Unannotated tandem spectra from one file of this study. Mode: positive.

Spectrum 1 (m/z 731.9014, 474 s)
184.0735/999

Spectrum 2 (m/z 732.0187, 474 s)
184.0734/999

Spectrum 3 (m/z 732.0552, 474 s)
184.0734/999

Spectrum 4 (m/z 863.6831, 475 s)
732.5461/258;604.8414/54;603.5292/358;574.6873/59;463.1603/59;341.3021/84;320.9081/44;317.1688/49;184.0732/999;65.0618/37

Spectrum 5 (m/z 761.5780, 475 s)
761.5779/41;577.5193/126;186.0780/246;185.0771/352;184.0735/999

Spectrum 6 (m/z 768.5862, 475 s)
184.0734/999

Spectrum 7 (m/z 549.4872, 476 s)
549.4874/999;211.0015/106;95.0856/103;94.9647/80;81.0704/128;71.0858/80;57.0702/153

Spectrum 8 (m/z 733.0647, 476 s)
185.0770/47;184.0735/999

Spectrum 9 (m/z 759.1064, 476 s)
185.0770/43;184.0735/999

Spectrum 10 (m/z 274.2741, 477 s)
274.2740/999;190.7746/11;99.3151/12;91.3747/58;90.2708/11;87.0951/11;59.4043/11

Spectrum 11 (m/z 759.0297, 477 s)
185.0769/37;184.0735/999

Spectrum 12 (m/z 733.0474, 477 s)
185.0771/37;184.0736/999

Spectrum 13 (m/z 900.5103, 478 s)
780.5511/981;721.4720/572;598.4933/76;597.4865/999;575.5071/108;399.6873/66;389.8093/62;325.0734/87;146.9816/533;130.9242/58;101.8962/55;86.0967/123;69.9205/60

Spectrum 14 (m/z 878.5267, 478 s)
780.5508/999;721.4755/590;597.4867/932;575.4978/149;504.1630/103;328.7328/108;161.8301/95;146.9819/515;127.1455/90

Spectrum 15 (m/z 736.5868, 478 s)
736.5792/54;186.0779/95;185.0774/100;184.0736/999

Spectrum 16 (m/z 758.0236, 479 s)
184.0735/999

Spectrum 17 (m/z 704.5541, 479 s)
185.0773/47;184.0736/999

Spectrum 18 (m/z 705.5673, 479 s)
184.0736/999

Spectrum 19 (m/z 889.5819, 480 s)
758.5687/51;629.5507/999;512.0032/44;473.0406/37;468.5252/39;467.4170/42;426.0676/42;363.2885/41;341.3058/46;184.0735/594;163.1486/37;109.1016/39;95.0857/65;83.0855/39

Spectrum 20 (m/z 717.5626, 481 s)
576.5074/97;184.0736/999

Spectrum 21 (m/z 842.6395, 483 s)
784.5726/45;738.2452/39;693.7372/42;485.6891/38;410.2565/34;184.0736/999

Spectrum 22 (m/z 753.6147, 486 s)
184.0736/999

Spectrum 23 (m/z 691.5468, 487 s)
550.4916/999;549.4883/86;314.2772/111;313.2738/96;185.0772/96;184.0735/640;97.1012/30;95.0856/35;83.0856/31;81.0699/45;71.0857/30

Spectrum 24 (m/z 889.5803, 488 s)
758.9532/128;629.5514/999;440.3462/111;341.3051/173;279.7316/106;184.0741/927;136.0139/112;91.9496/117;81.0701/100

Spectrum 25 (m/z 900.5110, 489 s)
780.5558/999;768.4008/169;721.4784/547;667.4178/169;641.1957/172;597.4872/955;575.5049/166;540.5399/169;298.1430/146;222.1578/152;196.1824/140;164.1839/134;146.9818/520;86.0966/198

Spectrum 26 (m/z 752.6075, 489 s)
184.0735/999

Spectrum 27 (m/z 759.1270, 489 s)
185.0770/49;184.0735/999

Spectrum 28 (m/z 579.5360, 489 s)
579.5302/999;527.7197/177;388.7249/171;137.1322/161;119.0363/186;95.0852/537;57.0704/197

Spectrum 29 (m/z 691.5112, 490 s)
550.4919/999;549.4868/82;314.2781/83;313.2741/130;185.0769/66;184.0735/655;121.1015/31

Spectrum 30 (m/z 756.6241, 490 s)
756.6163/32;186.0780/190;185.0772/250;184.0736/999

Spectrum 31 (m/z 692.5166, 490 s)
184.0735/999

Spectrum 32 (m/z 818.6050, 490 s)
184.0735/999

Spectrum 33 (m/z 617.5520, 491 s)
617.5458/999;141.0510/160;95.0858/210;81.0699/268;67.0543/144;58.0331/123;55.9585/139

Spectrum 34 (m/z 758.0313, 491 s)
184.0735/999

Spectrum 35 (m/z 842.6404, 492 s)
409.0315/45;333.1314/45;329.2261/45;298.9745/58;184.0735/999;115.8364/38;81.9079/47;78.9088/37;76.9575/38

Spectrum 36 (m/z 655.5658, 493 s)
655.5629/999;489.2692/167;408.7715/162;97.1012/153;81.0703/177

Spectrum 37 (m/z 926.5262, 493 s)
806.5619/999;752.2934/175;747.4841/303;623.4974/381;397.8712/215;227.2217/184;146.9823/225

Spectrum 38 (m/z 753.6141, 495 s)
184.0735/999

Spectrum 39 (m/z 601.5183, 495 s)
601.5153/999;544.1713/221;519.5273/178;474.3855/167;401.7283/198;247.2431/145;218.0996/159;178.1165/170;133.0116/159;123.1169/140;95.0854/196;89.0597/269;87.9746/147;81.0700/167

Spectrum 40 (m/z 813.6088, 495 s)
629.5498/253;186.0781/220;185.0770/359;184.0736/999

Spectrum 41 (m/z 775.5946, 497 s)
391.2804/100;390.2782/129;386.2773/380;385.2745/324;186.0781/241;185.0770/303;184.0736/999;95.0856/46;81.0700/48;79.0543/49;67.0544/43

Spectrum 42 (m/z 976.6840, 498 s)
717.0127/56;714.1920/64;411.1256/52;316.7084/65;228.8440/56;222.0796/50;88.1123/999

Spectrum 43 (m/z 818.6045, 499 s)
184.0735/999

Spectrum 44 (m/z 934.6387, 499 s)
853.1987/50;629.5514/999;546.0903/56;341.3050/634;286.9898/593;270.7337/52;205.1953/44;182.8003/57;87.9874/44;79.0545/40

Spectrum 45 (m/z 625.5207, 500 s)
531.7092/698;441.9151/771;341.3045/999;172.9439/672;152.0420/565;123.0070/760;109.1005/585;80.8789/562

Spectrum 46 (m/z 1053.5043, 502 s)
1053.5034/111;1048.5233/93;933.5466/999;629.2050/70;497.5127/86;396.1554/73;351.8950/74;286.9900/827

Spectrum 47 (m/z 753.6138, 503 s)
184.0735/999

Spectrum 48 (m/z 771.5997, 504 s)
186.0779/76;185.0773/115;184.0734/999

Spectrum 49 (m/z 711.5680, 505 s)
676.6370/47;570.5474/999;555.5847/42;478.1213/39;321.0731/46;251.0580/35;215.1674/37;133.0746/41

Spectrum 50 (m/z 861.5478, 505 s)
831.8444/81;336.8413/77;283.0184/708;282.9923/77;271.1690/78;184.0735/999;60.9051/57

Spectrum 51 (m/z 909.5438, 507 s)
909.5489/557;655.5892/48;654.2792/51;356.9456/47;286.9907/999;176.8803/50;127.9344/50;116.9247/41;75.0834/40

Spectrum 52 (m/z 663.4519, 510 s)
607.3879/291;551.3297/999;495.2659/558;342.7938/138;291.7949/150

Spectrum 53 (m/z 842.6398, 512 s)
784.5778/79;657.5682/162;652.2752/45;411.0417/45;287.9900/37;184.0735/999;146.8759/35

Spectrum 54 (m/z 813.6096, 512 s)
186.0780/197;185.0771/311;184.0735/999

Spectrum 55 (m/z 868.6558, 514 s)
810.5941/48;259.0023/34;184.0735/999;150.9757/34;142.8788/36

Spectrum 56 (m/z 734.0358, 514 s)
184.0734/999

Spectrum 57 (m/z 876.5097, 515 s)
756.5526/999;697.4752/535;573.4846/219;184.0732/431;146.9820/503;133.0173/110;92.9990/115;61.9349/105

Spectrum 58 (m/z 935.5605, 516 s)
935.5614/864;922.7728/81;893.9030/87;603.6832/88;498.8841/76;286.9907/999;253.9240/77

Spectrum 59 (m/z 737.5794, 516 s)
737.5798/47;186.0780/262;185.0771/354;184.0735/999

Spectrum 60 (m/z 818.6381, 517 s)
760.5879/76;184.0735/999

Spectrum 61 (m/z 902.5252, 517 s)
782.5681/999;723.4908/356;599.4943/453;577.5189/109;400.0356/85;302.2550/77;277.2209/86;165.9142/83;146.9819/410;86.0966/94;74.0182/72

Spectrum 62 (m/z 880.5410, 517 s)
856.0516/96;782.5700/999;723.4964/666;607.4124/82;599.5032/739;577.5292/105;575.8074/88;352.1769/87;146.9822/559;77.0120/68

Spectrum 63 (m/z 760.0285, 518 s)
184.0735/999

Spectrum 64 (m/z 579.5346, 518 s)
579.5300/999;311.3445/95;295.2005/74;264.7037/87;261.9919/82;233.2493/80;176.1188/76;136.0226/83;109.1016/142;95.0852/80;85.1015/144;71.0856/76;57.0703/127

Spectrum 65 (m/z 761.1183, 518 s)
185.0769/55;184.0734/999

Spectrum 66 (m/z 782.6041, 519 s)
723.4946/440;600.5023/35;599.5016/783;577.5199/281;467.2541/36;184.0735/753;146.9819/999;86.0965/269

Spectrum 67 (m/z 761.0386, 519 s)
185.0769/38;184.0734/999

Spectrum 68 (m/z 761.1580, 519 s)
185.0768/52;184.0733/999

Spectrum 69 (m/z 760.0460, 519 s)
184.0735/999

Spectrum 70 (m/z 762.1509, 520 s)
185.0769/169;184.0734/999

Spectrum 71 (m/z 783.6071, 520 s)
724.4984/423;723.4845/45;600.5055/798;599.5006/137;578.5226/276;577.5195/45;185.0770/64;184.0736/999;147.9858/39;146.9820/966;86.0965/339

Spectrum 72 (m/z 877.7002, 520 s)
794.9891/32;760.5825/114;717.7941/35;607.1268/31;530.8793/37;184.0735/999;88.1122/37

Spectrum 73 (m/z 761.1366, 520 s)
184.0735/999

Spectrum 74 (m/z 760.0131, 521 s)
184.0735/999

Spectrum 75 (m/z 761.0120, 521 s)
184.0735/999

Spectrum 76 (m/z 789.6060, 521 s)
605.5511/999;352.2853/31;265.2524/50;186.0780/86;185.0770/149;184.0736/413;109.1013/34;97.1013/35;95.0858/47;83.0857/32;81.0700/31

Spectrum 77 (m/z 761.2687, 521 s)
185.0770/61;184.0735/999

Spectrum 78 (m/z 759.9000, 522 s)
184.0736/999

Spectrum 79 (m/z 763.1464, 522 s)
186.0779/132;185.0771/275;184.0736/999

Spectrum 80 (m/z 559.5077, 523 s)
165.9562/372;137.0816/361;120.7798/334;109.7043/328;94.1414/325;91.3750/999;89.6904/377;82.3585/342;81.0701/631;70.7667/277;69.1046/358;63.5268/280;52.2928/311

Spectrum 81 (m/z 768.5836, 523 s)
627.5350/554;339.2888/51;184.0735/999;95.0856/32

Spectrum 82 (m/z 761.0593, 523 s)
185.0769/51;184.0735/999

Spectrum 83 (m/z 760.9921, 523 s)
185.0768/32;184.0733/999

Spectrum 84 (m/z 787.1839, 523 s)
185.0768/48;184.0734/999

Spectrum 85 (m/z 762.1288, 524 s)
185.0770/173;184.0735/999

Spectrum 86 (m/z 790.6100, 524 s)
606.5550/52;605.5508/999;352.2845/36;267.2684/32;265.2527/60;186.0779/49;185.0770/58;184.0735/128;109.1013/40;97.1013/43;95.0856/60;83.0856/38;81.0700/43

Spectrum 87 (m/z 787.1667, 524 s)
185.0769/51;184.0734/999

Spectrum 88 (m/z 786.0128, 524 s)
184.0735/999

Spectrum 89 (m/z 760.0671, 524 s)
184.0734/999

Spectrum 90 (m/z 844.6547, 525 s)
786.6071/99;184.0734/999

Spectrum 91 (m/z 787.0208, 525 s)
185.0768/36;184.0734/999

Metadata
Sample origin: Homo sapiens
Instrument: Thermo Q Exactive Orbitrap
Study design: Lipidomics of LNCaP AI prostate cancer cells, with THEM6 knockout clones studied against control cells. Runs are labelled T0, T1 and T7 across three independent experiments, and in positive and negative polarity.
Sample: strain: LNCaP AI; material: LNCaP AI cells; extract: butanol-methanol (1:1); method: positive polarity, reversed-phase C18; chromatography: Reversed phase; Acquity CSH C18 (100 x 2.1mm, 1.7um)
Data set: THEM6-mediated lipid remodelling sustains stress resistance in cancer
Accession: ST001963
